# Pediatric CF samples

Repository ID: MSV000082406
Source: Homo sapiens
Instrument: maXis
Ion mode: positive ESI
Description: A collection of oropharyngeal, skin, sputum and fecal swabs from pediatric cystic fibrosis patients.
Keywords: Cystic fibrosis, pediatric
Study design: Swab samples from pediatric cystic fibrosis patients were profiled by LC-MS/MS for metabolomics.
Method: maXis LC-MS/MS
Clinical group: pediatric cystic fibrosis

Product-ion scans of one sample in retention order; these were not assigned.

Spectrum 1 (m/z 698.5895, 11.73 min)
Peak m/z	relative abundance
94.0637	5
133.0823	11
135.1116	10
149.1284	4
163.1501	4
254.1915	4
305.2450	90
306.2498	19
307.2493	5
309.2748	100
401.2324	5
413.2606	15
637.4736	12
638.4792	5
695.5368	12
695.5805	16
696.5309	6
696.5894	10

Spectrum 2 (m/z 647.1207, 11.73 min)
Peak m/z	relative abundance
81.0282	9
87.0410	10
95.8951	11
117.0849	12
157.0870	9
157.1181	14
175.1308	21
186.1191	9
224.1657	10
233.1697	12
272.1793	11
283.2564	22
291.2161	17
302.2049	9
307.2626	16
322.2206	9
331.2028	10
337.1006	100
337.2708	9
359.2182	10
369.2531	9
389.2567	10
390.2488	11
447.2940	39
448.2972	12
468.3217	10
496.8176	10
505.3352	31
511.4160	11
524.3417	9
563.3774	20
621.4164	15
643.4734	9
643.5178	12
644.4783	11
645.5081	34

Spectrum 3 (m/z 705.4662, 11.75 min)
Peak m/z	relative abundance
309.2762	92
310.2807	21
365.1345	35
366.1349	11
637.4807	100
638.4816	44
639.4872	9
703.5479	66

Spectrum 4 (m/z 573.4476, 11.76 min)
Peak m/z	relative abundance
199.1459	5
227.1971	100
228.2043	8
233.1118	6
261.1121	7
261.1462	5
263.1602	5
283.2592	8
291.1898	14
292.1951	6
337.1015	7
365.1326	4
573.4435	12

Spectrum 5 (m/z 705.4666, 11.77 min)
Peak m/z	relative abundance
133.0789	7
309.2758	84
310.2820	20
365.1353	70
366.1358	15
637.4784	100
637.5951	4
638.4832	37
639.4808	8
703.5482	62

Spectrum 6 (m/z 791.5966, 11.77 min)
Peak m/z	relative abundance
89.0556	5
108.0777	5
117.0877	5
176.1246	7
177.0836	5
184.0688	23
187.1434	6
189.1201	6
210.1305	5
215.1576	5
223.1675	6
226.9412	5
229.1848	5
237.1506	5
263.2309	5
277.1720	5
305.2491	5
306.2493	10
308.2393	5
309.2760	12
311.2913	7
312.3082	6
349.2570	5
359.0287	5
411.3014	5
441.3461	5
447.2912	5
511.3315	6
513.3556	12
599.5004	7
609.4651	5
697.0082	5
722.5723	5
789.5980	7
789.6965	5
791.5997	100

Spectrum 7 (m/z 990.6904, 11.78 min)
Peak m/z	relative abundance
117.0854	18
158.1234	14
159.1341	11
175.1261	13
176.1322	9
197.1161	9
206.1334	15
215.1468	10
217.2000	10
233.1688	8
234.1679	8
244.1653	34
291.2110	9
293.1350	9
302.2034	8
389.2492	13
419.2934	17
447.2927	16
493.4134	10
563.3839	15
603.4099	8
619.3998	12
679.4755	14
737.5350	8
796.0570	8
796.5427	17
911.6399	10
986.7159	11
987.2053	62
987.6077	11
987.7009	100
988.2035	64
988.5989	8
988.6906	46
989.1452	17
990.6926	85

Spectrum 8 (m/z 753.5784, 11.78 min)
Peak m/z	relative abundance
107.0845	11
117.0882	15
134.1002	10
151.0903	9
159.1143	9
172.1172	7
177.1108	8
198.1237	9
265.2483	9
269.9663	8
306.2694	11
307.2939	8
309.2807	22
310.2783	14
338.3018	9
354.2304	10
355.3099	7
364.2975	8
382.3511	8
411.3809	8
412.3767	12
427.3365	7
466.3907	7
467.2835	10
471.3016	7
497.3405	10
548.2264	7
592.4639	9
613.5672	8
637.4718	8
687.5122	8
749.5780	8
750.5617	11
750.6152	15
751.6007	72
753.5840	100

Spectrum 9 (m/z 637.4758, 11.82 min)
Peak m/z	relative abundance
82.0703	2
85.0630	2
91.0503	2
109.0599	2
109.0967	2
121.0978	4
122.1009	2
133.0917	2
149.1284	2
161.1280	2
177.1246	2
189.0573	2
235.1629	2
239.1455	3
283.2563	7
284.2651	5
285.2608	3
309.2727	2
325.1938	6
326.2014	2
329.2407	2
335.2538	6
336.2531	2
337.1005	10
337.2686	7
338.1013	5
339.2758	4
355.2796	3
357.2538	4
359.2552	3
384.2544	2
385.2308	3
571.0318	2
634.5143	4
635.5236	12
637.4786	100

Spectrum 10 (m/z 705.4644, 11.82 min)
Peak m/z	relative abundance
163.0737	6
309.2746	60
310.2765	15
339.2911	5
365.1324	86
366.1373	9
637.4761	55
638.4787	26
639.4794	4
703.5412	100

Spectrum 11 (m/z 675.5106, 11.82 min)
Peak m/z	relative abundance
141.1636	4
144.0744	6
167.1010	4
177.1609	6
179.1714	7
227.1934	11
241.1455	7
255.2296	7
283.2596	71
284.2630	23
285.2639	8
307.2621	6
308.2655	5
325.2719	6
337.1020	50
357.2737	18
358.2668	6
365.1315	100
366.1313	5
389.2227	5
408.3919	4
431.2113	4
563.3945	14
607.4741	4
672.5284	8
673.5063	10
673.5370	12
675.5125	67

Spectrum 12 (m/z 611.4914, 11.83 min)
Peak m/z	relative abundance
112.0340	4
123.0747	4
133.0833	6
149.1293	7
253.1868	5
262.2480	5
301.1768	10
309.2751	100
310.2779	9
325.1912	4
327.1962	7
327.2240	26
329.2028	21
329.2434	5
330.2375	8
357.1974	5
471.3877	5
489.3551	7
608.4818	4
609.4913	24
611.4919	30

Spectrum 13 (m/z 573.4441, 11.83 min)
Peak m/z	relative abundance
134.0943	5
140.1025	5
142.0795	6
145.1008	6
227.1974	100
231.0930	6
233.1087	12
259.0883	4
259.1254	9
261.1077	14
273.1442	5
275.1507	6
275.2002	4
278.2912	5
283.2593	17
307.2582	10
309.2689	7
316.1934	5
331.2526	5
332.1909	5
337.1021	48
365.1349	15
445.3706	6
489.2919	5
511.3979	5
534.5079	4
571.4183	9
573.4426	16

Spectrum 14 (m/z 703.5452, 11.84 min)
Peak m/z	relative abundance
198.1586	3
306.2503	8
307.2500	4
309.2770	70
310.2817	21
311.2838	3
323.2591	3
337.2719	3
353.2977	3
365.1304	25
366.1336	5
601.4768	3
637.4789	55
638.4744	9
699.4968	5
700.4810	3
701.5444	8
703.5475	100

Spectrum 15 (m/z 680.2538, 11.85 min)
Peak m/z	relative abundance
283.2585	21
284.2614	6
327.2242	4
337.1013	44
338.1036	13
365.1315	100
366.1367	24
677.5180	6
678.5141	4

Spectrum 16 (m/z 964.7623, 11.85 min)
Peak m/z	relative abundance
95.0462	6
117.0899	6
123.1129	5
133.0827	8
153.1369	5
157.1184	12
177.1120	5
179.1216	5
226.9419	5
233.1720	7
271.2612	7
290.2652	6
307.2611	100
308.2607	20
309.2669	6
311.3021	6
329.2935	6
341.3049	5
342.3131	6
365.1263	7
366.2952	8
395.3102	6
554.3327	8
581.4119	5
587.4573	5
635.4753	6
821.5236	6
960.7151	7
961.1580	18
961.6656	9
961.7338	11
962.1288	9
962.1920	16
962.6595	9
962.7438	9
964.7651	51

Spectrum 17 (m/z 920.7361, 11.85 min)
Peak m/z	relative abundance
133.0846	13
135.1122	7
138.0904	6
161.1127	7
163.1261	8
177.1045	10
183.1943	6
207.1282	7
217.1632	6
221.1381	9
249.0144	7
261.2509	6
277.1686	6
283.2543	11
289.2459	12
297.2046	7
306.2280	8
307.2620	100
308.2655	40
311.2874	15
315.2872	7
330.2440	7
343.2276	6
351.2838	8
440.3569	8
480.3673	7
609.4810	7
610.3810	6
647.4883	7
852.6776	6
859.8809	6
865.8709	8
917.6868	36
918.6796	27
918.7954	8
920.7449	40

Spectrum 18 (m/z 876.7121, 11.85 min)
Peak m/z	relative abundance
91.0501	6
109.0921	7
113.1333	6
123.0792	6
179.1096	6
244.1724	6
255.1271	6
265.1394	7
271.2399	8
283.2610	10
284.2594	7
305.2409	10
307.2604	100
308.2639	22
309.2647	20
344.2959	8
349.2085	6
349.2803	6
351.2868	12
353.3054	7
379.2036	6
387.2466	6
389.2522	6
437.2900	7
439.3472	6
443.3480	6
542.4232	6
560.4372	6
766.7822	9
822.6437	6
872.6053	7
873.0327	7
873.6644	38
874.6571	35
874.7303	21
876.7150	37

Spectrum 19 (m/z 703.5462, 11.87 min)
Peak m/z	relative abundance
135.1132	4
177.1104	4
239.1456	5
306.2561	6
309.2767	81
310.2807	19
337.2698	10
339.2822	4
365.1309	42
522.4683	4
608.6541	3
635.5134	4
637.4783	25
638.4904	18
639.4850	4
700.5844	3
701.5313	14
703.5455	100

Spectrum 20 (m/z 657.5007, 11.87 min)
Peak m/z	relative abundance
305.2450	11
306.2493	6
309.2756	100
310.2778	10
371.2508	11
447.2908	5
655.5116	8
657.4973	16

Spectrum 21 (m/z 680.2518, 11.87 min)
Peak m/z	relative abundance
283.2603	28
284.2620	7
337.1019	45
338.1057	10
365.1338	100
366.1368	25
367.1408	5
397.2702	5
677.5335	6

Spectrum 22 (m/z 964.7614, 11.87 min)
Peak m/z	relative abundance
115.0767	7
117.0864	8
125.1378	5
127.1444	10
133.0989	6
147.0969	5
162.0941	7
191.1876	5
201.1631	7
211.1660	6
233.1707	6
247.2330	6
259.1647	4
261.2161	6
285.1800	5
291.2101	5
307.2595	100
308.2604	21
311.2932	6
352.2948	6
368.2680	5
383.2474	5
440.3233	5
475.2924	5
527.4153	5
619.4258	5
651.4298	5
749.5764	6
749.6440	5
960.6496	9
961.1764	8
961.6620	21
962.1799	11
962.6015	7
962.7249	18
964.7629	47

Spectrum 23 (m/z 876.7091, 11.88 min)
Peak m/z	relative abundance
99.1074	4
133.0833	6
177.1036	8
189.1564	7
261.2192	4
265.1388	7
292.2165	5
307.2604	100
308.2611	24
309.2747	22
313.2829	4
351.2538	5
371.1811	4
395.3131	5
415.2557	4
463.3535	5
506.3320	4
534.2662	5
567.4551	4
615.4918	4
637.4919	5
763.5527	4
873.6582	19
874.5513	6
874.6592	26
874.7250	6
876.7096	39

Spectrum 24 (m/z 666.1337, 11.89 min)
Peak m/z	relative abundance
115.0698	7
117.0862	10
157.1186	5
175.1321	17
186.1213	10
197.1118	5
215.1418	9
233.1697	14
273.1806	8
291.2099	7
325.1950	8
331.2087	4
365.1313	10
366.1354	5
389.2527	9
409.2692	5
438.2887	9
447.2884	10
448.2859	4
467.3045	6
496.3187	5
505.3282	10
506.3349	5
525.3371	4
563.3725	9
621.4160	12
622.4280	6
663.5473	100
664.5526	48

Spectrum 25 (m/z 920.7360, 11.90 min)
Peak m/z	relative abundance
133.0821	12
177.1101	5
307.2615	100
308.2649	18
309.2678	6
352.2868	5
917.6995	11
918.6947	6
920.7402	44

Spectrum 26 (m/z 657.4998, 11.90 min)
Peak m/z	relative abundance
305.2411	15
309.2755	100
310.2793	14
339.2855	5
371.2512	7
373.2326	6
447.2883	6
655.5237	7
657.5004	8

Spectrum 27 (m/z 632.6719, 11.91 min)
Peak m/z	relative abundance
283.3011	100
284.3041	20
319.2329	13

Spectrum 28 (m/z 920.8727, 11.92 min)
Peak m/z	relative abundance
283.2984	5
307.3064	100
308.3125	22
309.3244	5
311.3369	6
351.3340	5
917.8268	12
918.8223	6
920.8690	46

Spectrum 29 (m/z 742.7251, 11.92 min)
Peak m/z	relative abundance
89.0686	5
109.0332	4
109.1110	4
111.0908	4
177.1375	7
184.0931	8
207.1739	5
221.1451	6
264.2070	5
283.3083	4
305.2892	100
306.2927	29
307.2968	6
309.3213	9
377.3040	5
385.2949	5
395.4313	5
397.4379	7
605.5359	13
609.5666	8
615.5671	4
739.6125	6
739.6923	19
740.6747	9
740.7393	11

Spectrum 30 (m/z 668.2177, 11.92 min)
Peak m/z	relative abundance
117.1038	25
157.1427	26
175.1546	45
197.1427	14
215.1728	36
233.2066	33
244.1997	22
251.2191	14
273.2238	15
281.1778	14
291.2582	18
313.2428	16
325.2507	26
365.1852	43
366.1891	17
371.2924	14
380.2978	30
389.3048	53
409.3289	23
438.3545	40
445.3392	15
447.3554	52
448.3613	22
467.3784	23
467.8810	22
503.3932	15
505.4090	51
545.4523	15
563.4608	50
564.4620	17
621.5081	46
622.5049	26
664.6541	86
665.6614	51
666.6616	17
668.2216	100

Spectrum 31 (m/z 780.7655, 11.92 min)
Peak m/z	relative abundance
109.1153	4
125.1381	4
184.0945	5
187.1707	9
227.1631	7
229.2868	6
255.2668	100
256.2706	10
271.3006	5
283.2979	13
284.3106	5
297.3207	18
299.1044	5
333.3230	5
338.1619	5
473.2787	5
483.4413	5
495.3661	5
777.6616	6
777.7097	8
778.6702	6
778.7589	6
780.7644	20

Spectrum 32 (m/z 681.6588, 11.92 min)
Peak m/z	relative abundance
283.3000	7
337.1522	42
338.1573	9
365.1872	100
366.1909	19
397.3210	6
679.6443	10
681.6595	31

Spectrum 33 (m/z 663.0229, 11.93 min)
Peak m/z	relative abundance
99.1036	18
115.1042	32
117.1217	70
157.1640	23
175.1810	100
186.1735	43
195.1995	12
215.2037	22
233.2393	85
234.2438	14
273.2654	12
291.2971	37
309.3661	48
310.3697	56
311.3745	22
331.3033	15
360.3509	14
367.3723	15
380.3529	17
389.3611	45
390.3664	14
409.3866	18
409.8877	14
438.4093	27
447.4211	98
448.4276	17
467.4362	18
496.4737	17
505.4813	65
506.4766	15
526.0002	12
563.5386	47
564.5463	17
621.5968	52
659.7112	94
660.7153	88

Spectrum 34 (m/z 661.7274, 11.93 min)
Peak m/z	relative abundance
99.1029	10
115.1055	7
117.1215	19
157.1456	4
157.1640	6
175.1797	12
233.2403	12
291.2979	5
309.3649	100
310.3708	33
311.3753	8
389.3619	20
390.3678	4
447.4204	20
505.4808	19
506.4826	6
563.5401	12
621.5974	20
622.6136	6
659.7108	87
661.7264	57

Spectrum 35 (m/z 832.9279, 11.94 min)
Peak m/z	relative abundance
89.0812	9
109.1333	4
123.1505	6
135.1533	4
175.2014	5
213.2235	4
248.2403	4
262.3042	4
281.3261	4
289.3390	5
307.3495	100
308.3533	24
309.3618	11
312.3422	5
333.3308	5
345.3023	4
351.3903	4
380.3521	4
440.4673	4
541.5455	4
551.5267	5
611.6729	5
762.7734	5
829.8834	24
830.8137	6
830.8859	23
832.9229	27

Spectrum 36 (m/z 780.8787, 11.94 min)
Peak m/z	relative abundance
115.1100	4
133.1231	4
255.3034	100
256.3033	16
257.3142	6
283.3458	10
438.4123	5
509.5696	5
777.8336	8
780.8836	16

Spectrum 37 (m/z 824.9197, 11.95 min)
Peak m/z	relative abundance
117.1178	8
177.1594	4
255.3023	100
256.3083	11
283.3490	9
543.4802	4
821.8565	6
822.8048	10
822.9443	4
824.9151	25

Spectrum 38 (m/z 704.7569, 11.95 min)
Peak m/z	relative abundance
117.1194	4
283.3440	4
309.3659	100
310.3705	26
365.2399	72
366.2365	5
637.6644	11
701.6995	7
702.7228	4
704.7548	45

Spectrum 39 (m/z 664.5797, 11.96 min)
Peak m/z	relative abundance
99.0897	13
115.0877	11
117.1039	35
157.1420	17
166.1492	11
175.1550	50
176.1570	8
186.1468	26
206.1636	8
215.1700	14
233.2059	52
244.1997	16
255.1892	8
273.2261	11
291.2552	23
313.2415	9
331.2600	13
365.1867	10
371.2926	14
380.2984	13
389.3072	32
409.3244	15
438.3482	18
447.3563	36
467.3751	17
496.9005	12
503.3887	10
505.4077	42
506.4114	13
554.4487	8
563.4569	31
564.4603	9
621.5104	33
622.5137	14
661.6302	100
662.6344	59

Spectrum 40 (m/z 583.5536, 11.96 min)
Peak m/z	relative abundance
81.0760	5
82.0722	4
121.1134	12
133.1179	3
135.1336	8
137.1112	5
137.1594	4
149.1451	4
161.1538	7
169.1762	4
177.1860	4
178.1533	4
183.1585	3
237.2631	4
250.2845	5
262.2914	7
263.2902	5
264.3235	5
280.2765	5
283.3007	6
291.3152	4
300.2419	3
301.2326	8
301.2581	16
302.2569	6
303.2032	4
303.2697	6
304.3315	3
305.2867	4
306.3185	10
307.3049	17
327.2717	8
337.1451	5
428.1057	4
581.5579	65
583.5565	100
